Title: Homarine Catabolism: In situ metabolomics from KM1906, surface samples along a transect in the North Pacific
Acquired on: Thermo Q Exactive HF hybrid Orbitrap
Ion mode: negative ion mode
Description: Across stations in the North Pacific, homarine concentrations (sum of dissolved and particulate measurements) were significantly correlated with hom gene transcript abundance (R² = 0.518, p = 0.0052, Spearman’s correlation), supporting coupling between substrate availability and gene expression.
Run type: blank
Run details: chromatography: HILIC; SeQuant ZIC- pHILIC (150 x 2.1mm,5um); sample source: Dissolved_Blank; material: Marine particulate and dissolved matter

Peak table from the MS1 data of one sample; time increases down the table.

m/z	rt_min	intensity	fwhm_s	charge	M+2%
127.025	10.92	1.0e5	17	-	-
168.024	10.92	9.8e4	19	-	-
345.962	10.92	7.6e4	8	-	-
86.024	10.92	7.0e4	22	-	-
233.997	10.93	4.9e4	12	-	-
155.059	10.95	2.2e5	16	-	-
206.163	10.95	8.6e4	12	-	-
74.993	10.95	7.3e4	32	-	-
193.014	10.96	1.2e5	18	-	-
101.023	10.96	8.1e4	26	-	-
134.035	10.98	1.4e5	14	-	-
131.035	10.98	1.2e5	7	-	-
133.051	10.98	1.0e5	10	-	-
254.907	10.98	9.8e4	42	-	-
212.240	10.98	7.8e4	17	-	-
200.945	10.98	7.3e4	45	-	-
130.027	10.99	1.3e5	15	-	-
124.051	10.99	5.8e4	8	-	-
129.035	11.01	5.9e4	9	-	-
235.954	11.03	2.8e5	265	-	-
91.058	11.04	2.3e5	16	-	-
96.984	11.04	1.7e5	144	-	-
212.235	11.04	1.2e5	12	-	-
358.881	11.04	1.1e5	41	-	-
227.068	11.04	1.0e5	30	-	-
328.880	11.04	8.2e4	16	-	-
206.950	11.04	6.3e4	14	-	-
137.035	11.04	5.4e4	8	-	-
190.930	11.04	5.2e4	10	-	-
91.029	11.06	2.5e5	13	-	-
120.056	11.06	1.4e5	6	-	-
171.067	11.06	1.3e5	8	-	-
186.078	11.06	9.3e4	7	-	-
150.067	11.06	8.4e4	14	-	-
115.003	11.06	4.5e4	7	-	-
145.051	11.07	2.7e5	7	-	-
65.013	11.07	1.8e5	12	-	-
130.040	11.07	1.7e5	18	-	-
136.051	11.07	1.7e5	6	-	-
92.024	11.07	1.6e5	5	-	-
105.045	11.07	1.6e5	6	-	-
68.013	11.07	1.4e5	16	-	-
115.039	11.07	1.4e5	18	-	-
82.040	11.07	1.1e5	39	-	-
93.017	11.07	6.6e4	8	-	-
216.030	11.10	2.4e5	15	-	-
87.008	11.10	5.7e4	7	-	-
293.892	11.12	5.1e4	8	-	-
172.040	11.13	7.0e4	10	-	-
96.959	11.15	6.9e4	48	-	-
148.040	11.17	8.4e4	21	-	-
156.954	11.18	2.6e5	15	-	-
146.965	11.18	6.8e4	10	-	-
114.933	11.18	6.6e4	4	-	-
140.965	11.18	4.6e4	8	-	-
184.938	11.20	7.4e4	21	-	-
244.906	11.20	6.9e4	14	-	-
63.961	11.20	6.0e4	29	-	-
204.913	11.23	1.1e5	36	-	-
268.908	11.23	7.9e4	16	-	-
136.936	11.23	5.1e4	9	-	-
124.070	11.23	4.8e4	21	-	-
134.960	11.24	6.5e4	15	-	-
86.024	11.26	1.3e5	7	-	-
246.930	11.26	6.3e4	10	-	-
83.024	11.27	2.9e5	7	-	-
166.022	11.27	2.8e5	15	-	-
91.029	11.27	2.5e5	6	-	-
92.024	11.27	2.3e5	6	-	-
82.029	11.27	1.7e5	5	-	-
136.051	11.27	1.7e5	6	-	-
120.056	11.27	1.7e5	5	-	-
68.013	11.27	1.6e5	7	-	-
192.030	11.27	1.5e5	19	-	-
134.035	11.27	1.4e5	4	-	-
82.040	11.27	1.3e5	8	-	-
65.013	11.27	1.3e5	9	-	-
95.024	11.27	1.1e5	6	-	-
124.050	11.27	1.1e5	4	-	-
150.067	11.27	1.1e5	6	-	-
175.062	11.27	1.1e5	5	-	-
110.035	11.27	6.1e4	9	-	-
145.051	11.31	2.3e5	5	-	-
171.067	11.31	1.2e5	5	-	-
159.067	11.31	9.3e4	4	-	-
157.989	11.31	7.4e4	13	-	-
328.879	11.31	7.4e4	15	-	-
140.965	11.31	7.3e4	14	-	-
268.925	11.31	5.6e4	15	-	-
322.887	11.32	1.2e5	35	-	-
61.036	11.32	9.4e4	27	-	-
298.914	11.32	9.3e4	19	-	-
212.240	11.34	9.0e4	7	-	-
137.035	11.34	7.2e4	11	-	-
316.880	11.35	5.0e4	12	-	-
354.867	11.37	1.3e5	21	-	-
235.122	11.37	9.5e4	64	-	-
200.945	11.38	8.8e4	24	-	-
293.892	11.38	7.9e4	12	-	-
334.896	11.40	8.9e4	25	-	-
